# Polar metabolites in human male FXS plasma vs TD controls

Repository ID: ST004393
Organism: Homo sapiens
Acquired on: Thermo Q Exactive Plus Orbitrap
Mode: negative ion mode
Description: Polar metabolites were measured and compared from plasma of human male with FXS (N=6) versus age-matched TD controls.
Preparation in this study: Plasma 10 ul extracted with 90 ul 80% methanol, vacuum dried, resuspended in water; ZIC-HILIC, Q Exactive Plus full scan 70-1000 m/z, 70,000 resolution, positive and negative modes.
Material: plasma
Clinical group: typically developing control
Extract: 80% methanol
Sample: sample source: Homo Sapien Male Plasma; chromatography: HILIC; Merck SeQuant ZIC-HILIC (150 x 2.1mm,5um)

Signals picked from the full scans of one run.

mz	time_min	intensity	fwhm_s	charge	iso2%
188.057	9.33	2.6e5	12	-	-
213.089	9.33	2.6e5	19	-	-
210.078	9.33	2.5e5	19	-	-
116.024	9.33	2.4e5	19	-	-
214.073	9.33	2.3e5	19	-	-
225.089	9.33	2.1e5	4	-	-
150.030	9.33	2.1e5	19	-	-
164.046	9.33	2.1e5	17	-	-
183.067	9.33	2.0e5	17	-	-
164.082	9.33	2.0e5	16	-	-
185.082	9.33	1.9e5	12	-	-
152.045	9.33	1.9e5	19	-	-
174.066	9.33	1.9e5	14	-	-
96.055	9.33	1.9e5	6	-	-
200.057	9.33	1.9e5	16	-	-
97.039	9.33	1.8e5	29	-	-
156.056	9.33	1.8e5	19	-	-
134.071	9.33	1.7e5	14	-	-
155.035	9.33	1.7e5	17	-	-
212.094	9.33	1.7e5	17	-	-
211.073	9.33	1.7e5	16	-	-
161.082	9.33	1.7e5	22	-	-
142.040	9.33	1.7e5	14	-	-
196.062	9.33	1.7e5	19	-	-
166.061	9.33	1.5e5	17	-	-
158.035	9.33	1.5e5	12	-	-
138.030	9.33	1.5e5	30	-	-
243.100	9.33	1.5e5	3	-	-
191.057	9.33	1.4e5	19	-	-
182.046	9.33	1.4e5	10	-	-
178.061	9.33	1.4e5	19	-	-
158.071	9.33	1.4e5	16	-	-
169.051	9.33	1.4e5	13	-	-
135.019	9.33	1.3e5	7	-	-
135.066	9.33	1.3e5	17	-	-
203.093	9.33	1.3e5	17	-	-
226.073	9.33	1.3e5	3	-	-
199.062	9.33	1.3e5	17	-	-
205.073	9.33	1.2e5	16	-	-
191.093	9.33	1.2e5	12	-	-
165.077	9.33	1.2e5	17	-	-
185.046	9.33	1.2e5	9	-	-
94.038	9.33	1.1e5	7	-	-
172.051	9.33	1.1e5	7	-	-
110.043	9.33	1.1e5	16	-	-
224.094	9.33	1.0e5	4	-	-
230.068	9.33	1.0e5	6	-	-
170.046	9.33	1.0e5	13	-	-
227.104	9.33	1.0e5	4	-	-
140.045	9.33	1.0e5	7	-	-
213.078	9.33	9.8e4	16	-	-
229.084	9.33	9.6e4	12	-	-
176.082	9.33	9.6e4	14	-	-
267.100	9.33	9.1e4	3	-	-
234.099	9.33	9.0e4	4	-	-
117.045	9.33	9.0e4	16	-	-
396.957	9.33	8.8e4	10	-	-
109.028	9.33	8.5e4	53	-	-
153.030	9.33	7.9e4	20	-	-
167.057	9.33	7.8e4	7	-	-
269.116	9.33	7.6e4	4	-	-
253.084	9.33	7.5e4	4	-	-
251.105	9.33	7.4e4	19	-	-
220.084	9.33	7.1e4	4	-	-
273.111	9.33	7.0e4	4	-	-
249.089	9.33	7.0e4	4	-	-
222.078	9.33	6.6e4	4	-	-
95.009	9.35	7.6e4	43	-	-
261.029	9.37	1.3e5	12	-	-
90.008	9.40	7.6e5	9	-	-
133.051	9.40	6.9e5	6	-	-
210.931	9.40	5.9e5	87	-	-
335.048	9.40	5.5e5	6	-	-
248.973	9.40	5.1e5	87	-	-
175.062	9.40	4.7e5	19	-	-
120.065	9.40	3.9e5	32	-	-
145.061	9.40	3.7e5	6	-	-
347.003	9.40	3.4e5	4	-	-
133.040	9.40	2.8e5	19	-	-
201.077	9.40	2.3e5	22	-	-
135.970	9.40	2.3e5	30	-	-
352.997	9.40	2.2e5	4	-	-
135.030	9.40	2.2e5	10	-	-
300.005	9.40	2.1e5	4	-	-
215.067	9.40	2.0e5	4	-	-
354.994	9.40	1.5e5	4	-	-
89.013	9.40	1.5e5	9	-	-
333.024	9.40	1.5e5	4	-	-
273.073	9.40	1.2e5	4	-	-
240.089	9.40	1.1e5	4	-	-
247.094	9.40	1.0e5	4	-	-
356.992	9.40	8.5e4	6	-	-
203.057	9.40	7.8e4	9	-	-
244.084	9.40	7.7e4	9	-	-
180.066	9.40	7.1e4	19	-	-
377.086	9.40	6.9e4	4	-	-
123.901	9.40	6.9e4	55	-	-
187.097	9.40	6.9e4	32	-	-
136.039	9.42	6.7e4	14	-	-
279.072	9.45	7.7e4	9	-	-
84.942	9.45	7.6e4	17	-	-
172.949	9.47	1.3e5	13	-	-
103.002	9.49	4.1e5	17	-	-
133.051	9.49	3.7e5	7	-	-
135.030	9.49	1.4e5	6	-	-
134.972	9.49	1.3e5	87	-	-
140.011	9.49	6.8e4	14	-	-
194.939	9.52	3.5e5	98	-	-
205.072	9.52	8.3e4	7	-	-
162.959	9.52	6.5e4	33	-	-
74.992	9.54	1.9e5	55	-	-
143.070	9.54	8.9e4	95	-	-
137.986	9.54	6.7e4	13	-	-
274.141	9.54	6.5e4	13	-	-
313.931	9.55	7.8e4	91	-	-
121.040	9.57	7.0e5	16	-	-
108.019	9.57	5.5e5	6	-	-
133.051	9.57	5.4e5	4	-	-
261.073	9.57	2.4e5	23	1	-
173.082	9.57	2.4e5	9	-	-
94.003	9.57	2.3e5	4	-	-
138.066	9.57	2.2e5	10	-	-
237.091	9.57	2.0e5	33	-	-
154.061	9.57	2.0e5	62	-	-
120.019	9.57	1.7e5	4	-	-
139.006	9.57	1.6e5	17	-	-
158.046	9.57	1.5e5	7	-	-
161.082	9.57	1.4e5	23	-	-
178.061	9.57	1.2e5	19	-	-
146.054	9.57	1.2e5	7	-	-
135.066	9.57	1.1e5	7	-	-
137.046	9.57	1.0e5	7	-	-
165.077	9.57	9.6e4	6	-	-
169.051	9.57	9.2e4	7	-	-
176.046	9.57	9.2e4	22	-	-
89.036	9.57	9.1e4	43	-	-
95.012	9.57	8.2e4	23	-	-
154.050	9.57	7.5e4	12	-	-
267.066	9.57	7.2e4	71	-	-
286.912	9.59	5.5e5	82	-	-
163.024	9.59	1.6e5	17	-	-
72.992	9.59	1.2e5	65	-	-
364.889	9.59	1.1e5	78	-	-
287.912	9.59	8.9e4	60	-	-
236.988	9.61	1.2e5	16	-	-
126.027	9.64	1.1e5	29	-	-
172.051	9.64	6.6e4	9	-	-
91.029	9.66	4.3e5	7	-	-
133.008	9.66	1.0e5	13	-	-
199.062	9.66	7.8e4	17	-	-
133.017	9.66	7.5e4	6	-	-
234.932	9.66	6.9e4	10	-	-
221.012	9.67	2.0e5	10	1	-
97.028	9.69	3.3e5	88	-	-
165.018	9.69	2.0e5	23	-	-
148.062	9.69	7.2e4	7	-	-
185.046	9.69	7.1e4	13	-	-
75.007	9.71	5.8e5	27	-	-
133.051	9.71	3.5e5	12	-	-
94.003	9.71	1.4e5	6	-	-
200.093	9.71	1.2e5	19	-	-
138.030	9.71	9.6e4	7	-	-
120.019	9.71	8.7e4	12	-	-
169.051	9.71	8.5e4	6	-	-
176.001	9.71	8.4e4	13	-	-
132.019	9.71	7.8e4	14	-	-
172.969	9.71	7.3e4	9	-	-
223.073	9.71	7.1e4	4	-	-
203.093	9.71	7.1e4	7	-	-
146.054	9.71	7.1e4	6	-	-
401.070	9.73	1.0e5	12	-	-
371.869	9.73	1.0e5	82	-	-
261.008	9.73	7.5e4	18	-	-
84.942	9.73	6.7e4	13	-	-
308.099	9.74	1.6e5	10	1	-
174.961	9.76	2.7e5	85	-	-
182.996	9.76	1.1e5	26	-	-
233.924	9.78	6.4e5	80	-	-
234.921	9.78	4.2e5	79	-	-
152.001	9.78	4.0e5	101	-	-
139.006	9.78	1.8e5	14	-	-
94.976	9.78	1.7e5	13	-	-
430.836	9.78	8.4e4	79	-	-
95.012	9.78	7.2e4	17	-	-
133.991	9.78	7.1e4	14	-	-
152.034	9.78	7.0e4	13	-	-
78.958	9.81	3.3e5	16	-	-
133.050	9.81	3.2e5	9	-	-
311.902	9.81	2.5e5	80	-	-
196.062	9.81	1.0e5	6	-	-
212.094	9.81	9.1e4	4	-	-
118.003	9.81	6.6e4	6	-	-
96.968	9.83	5.1e5	16	-	-
293.891	9.83	4.0e5	81	-	-
372.866	9.83	9.1e4	81	1	-
211.073	9.83	8.7e4	6	-	-
161.008	9.85	2.2e5	10	-	-
152.985	9.88	4.9e5	12	-	-
370.869	9.88	4.3e5	81	-	-
294.888	9.88	2.9e5	81	-	-
105.018	9.88	2.6e5	43	-	-
172.950	9.88	1.4e5	42	-	-
142.998	9.88	7.9e4	10	-	-
207.014	9.90	4.4e5	13	-	-
78.958	9.90	3.7e5	6	-	-
136.032	9.90	1.8e5	14	-	-
352.858	9.90	7.3e4	39	1	-
170.081	9.90	6.5e4	33	-	-
134.035	9.93	7.7e5	6	-	-
108.019	9.93	5.7e5	6	-	-
107.024	9.93	5.2e5	6	-	-
133.051	9.93	5.2e5	6	-	-
175.062	9.93	5.1e5	6	-	-
124.050	9.93	4.6e5	6	-	-
162.066	9.93	4.0e5	6	-	-
149.046	9.93	3.9e5	6	-	-
177.077	9.93	3.0e5	6	-	-
152.046	9.93	2.5e5	6	-	-
94.003	9.93	2.2e5	6	-	-
108.038	9.93	2.2e5	4	-	-
116.024	9.93	2.0e5	6	-	-
158.046	9.93	2.0e5	6	-	-
134.071	9.93	1.7e5	6	-	-
191.056	9.93	1.7e5	4	-	-
209.934	9.93	1.6e5	75	-	-
225.089	9.93	1.6e5	4	-	-
199.062	9.93	1.2e5	4	-	-
200.057	9.93	1.2e5	29	-	-
229.084	9.93	9.9e4	6	-	-
176.046	9.93	9.8e4	6	-	-
226.073	9.93	9.0e4	5	-	-
162.030	9.93	8.3e4	9	-	-
258.921	9.93	7.7e4	56	-	-
205.010	9.93	7.4e4	9	-	-
213.078	9.93	7.3e4	6	-	-
228.996	9.93	7.2e4	11	-	-
192.981	9.93	7.2e4	9	-	-
246.099	9.93	6.6e4	4	-	-
96.968	9.95	5.7e5	7	-	-
172.963	9.95	1.1e5	49	-	-
94.950	9.95	7.6e4	19	-	-
155.946	9.97	7.4e5	84	1	-
78.965	9.97	3.8e5	16	-	-
94.976	9.97	1.8e5	12	-	-
433.012	9.97	1.4e5	11	1	-
192.087	10.00	7.9e5	82	1	-
156.943	10.00	5.2e5	87	-	-
288.909	10.00	2.3e5	79	-	-
427.966	10.00	1.5e5	24	1	-
189.051	10.00	1.2e5	13	-	-
312.899	10.00	1.9e5	80	-	-
78.958	10.02	3.6e5	14	-	-
214.073	10.05	2.0e5	14	-	-
158.035	10.05	1.1e5	9	-	-
229.084	10.05	1.1e5	3	-	-
156.056	10.05	1.0e5	6	-	-
162.030	10.05	6.8e4	9	-	-
121.040	10.07	7.5e5	33	1	-
134.035	10.07	5.7e5	6	-	-
133.051	10.07	5.7e5	7	-	-
200.057	10.07	1.4e5	7	-	-
178.061	10.07	1.0e5	10	-	-
212.094	10.07	9.8e4	12	-	-
146.054	10.07	9.7e4	7	-	-
118.003	10.07	8.0e4	26	-	-
172.051	10.07	7.4e4	7	-	-
177.041	10.07	7.4e4	13	-	-
307.151	10.08	1.0e5	10	-	-
108.019	10.09	4.4e5	9	-	-
120.065	10.09	3.4e5	20	-	-
213.984	10.09	3.2e5	13	-	-
94.003	10.09	1.7e5	7	-	-
140.045	10.09	9.2e4	7	-	-
98.035	10.09	9.1e4	6	-	-
104.024	10.09	8.8e4	6	-	-
123.030	10.09	7.9e4	6	-	-
117.055	10.09	7.8e4	48	-	-
165.077	10.09	7.6e4	9	-	-
135.019	10.09	7.6e4	12	-	-
97.003	10.09	6.7e4	9	-	-
94.976	10.12	2.0e5	9	-	-
94.992	10.12	1.9e5	13	-	-
238.128	10.12	1.0e5	85	-	-
78.973	10.12	8.4e4	81	-	-
94.984	10.12	6.9e4	9	-	-
172.969	10.14	7.3e4	7	-	-
96.968	10.17	6.2e5	13	-	-
133.051	10.17	3.3e5	7	-	-
294.179	10.17	6.7e4	88	-	-
156.056	10.19	7.5e4	6	-	-
366.886	10.19	6.5e4	59	-	-
425.081	10.22	2.8e5	12	1	7
665.216	10.22	9.2e4	23	1	10
303.084	10.22	8.9e4	9	-	-
164.071	10.24	7.2e4	12	-	-
367.028	10.24	7.0e4	10	1	-
75.007	10.29	5.8e5	13	-	-
133.051	10.29	5.0e5	7	-	-
130.086	10.29	3.7e5	69	-	-
94.003	10.29	1.9e5	10	-	-
94.976	10.29	1.7e5	7	-	-
209.030	10.29	1.5e5	48	-	-
111.055	10.29	1.2e5	19	-	-
176.057	10.29	1.1e5	12	-	-
135.066	10.29	1.1e5	4	-	-
76.003	10.29	1.1e5	6	-	-
140.045	10.29	9.4e4	6	-	-
132.019	10.29	8.0e4	6	-	-
98.035	10.29	8.0e4	10	-	-
246.992	10.31	2.9e5	14	-	-
368.059	10.31	2.8e5	10	1	9
172.964	10.31	1.2e5	23	-	-
138.019	10.31	7.8e4	56	-	-
139.039	10.31	6.6e4	17	-	-
136.006	10.34	1.5e5	16	-	-
172.950	10.34	1.3e5	12	-	-
275.089	10.34	8.3e4	10	-	-
118.997	10.34	7.4e4	13	-	-
237.124	10.36	7.2e5	115	-	-
120.065	10.36	3.8e5	52	-	-
97.028	10.36	2.9e5	65	-	-
139.006	10.36	2.0e5	36	-	-
149.008	10.36	1.2e5	16	-	-
162.030	10.36	9.8e4	10	-	-
180.077	10.36	8.6e4	9	-	-
137.023	10.36	8.1e4	71	-	-
230.997	10.36	8.1e4	13	-	-
176.082	10.36	8.0e4	9	-	-
167.057	10.36	7.7e4	26	-	-
200.968	10.36	7.0e4	9	-	-
220.101	10.36	6.8e4	3	-	-
96.968	10.38	5.8e5	13	-	-
133.051	10.38	5.2e5	6	-	-
151.062	10.38	9.0e4	10	-	-
148.014	10.38	7.6e4	45	-	-
185.046	10.41	7.3e4	10	-	-
134.959	10.43	6.9e4	78	-	-
131.034	10.46	6.7e5	10	-	-
87.007	10.46	5.5e5	42	-	-
132.029	10.46	6.8e4	6	-	-
175.953	10.48	8.1e4	71	-	-
274.141	10.48	7.9e4	10	-	-
80.964	10.50	5.4e5	58	-	-
94.983	10.50	1.5e5	4	-	-
168.980	10.50	9.7e4	12	-	-
96.968	10.53	5.8e5	23	-	-
75.007	10.53	5.5e5	13	-	-
293.176	10.53	3.0e5	88	-	-
172.965	10.53	1.1e5	22	-	-
136.039	10.53	8.8e4	65	-	-
217.072	10.53	7.1e4	20	-	-
180.077	10.53	6.8e4	9	-	-
220.083	10.53	6.6e4	7	-	-
94.988	10.53	6.6e4	9	-	-
148.051	10.55	8.4e5	10	-	-
121.040	10.55	7.6e5	38	1	-
134.035	10.55	6.9e5	17	-	-
133.051	10.55	6.6e5	13	-	-
120.056	10.55	6.5e5	17	-	-
92.024	10.55	6.5e5	16	-	-
82.028	10.55	6.2e5	14	-	-
107.043	10.55	3.5e5	14	-	-
125.034	10.55	3.2e5	10	-	-
173.046	10.55	3.1e5	12	-	-
214.073	10.55	2.9e5	10	-	-
216.088	10.55	2.8e5	25	-	-
158.046	10.55	2.6e5	14	-	-
116.024	10.55	2.5e5	16	-	-
213.089	10.55	2.4e5	17	-	-
190.073	10.55	2.3e5	16	-	-
225.089	10.55	2.3e5	6	-	-
188.057	10.55	2.2e5	12	-	-
164.046	10.55	2.1e5	10	-	-
150.030	10.55	1.9e5	9	-	-
94.003	10.55	1.9e5	10	-	-
120.019	10.55	1.9e5	12	-	-
139.050	10.55	1.8e5	13	-	-
123.019	10.55	1.7e5	12	-	-
135.030	10.55	1.7e5	6	-	-
166.061	10.55	1.7e5	12	-	-
183.067	10.55	1.6e5	36	-	-
152.045	10.55	1.6e5	13	-	-
97.039	10.55	1.6e5	14	-	-
205.072	10.55	1.5e5	12	-	-
200.057	10.55	1.5e5	16	-	-
203.093	10.55	1.4e5	14	-	-
135.066	10.55	1.4e5	10	-	-
169.051	10.55	1.3e5	16	-	-
176.046	10.55	1.3e5	13	-	-
158.035	10.55	1.2e5	7	-	-
200.093	10.55	1.2e5	17	-	-
170.046	10.55	1.2e5	6	-	-
229.084	10.55	1.2e5	6	-	-
172.051	10.55	1.1e5	10	-	-
177.041	10.55	1.1e5	7	-	-
140.045	10.55	1.1e5	12	-	-
204.088	10.55	1.1e5	16	-	-
199.073	10.55	1.0e5	12	-	-
199.062	10.55	1.0e5	16	-	-
230.068	10.55	1.0e5	4	-	-
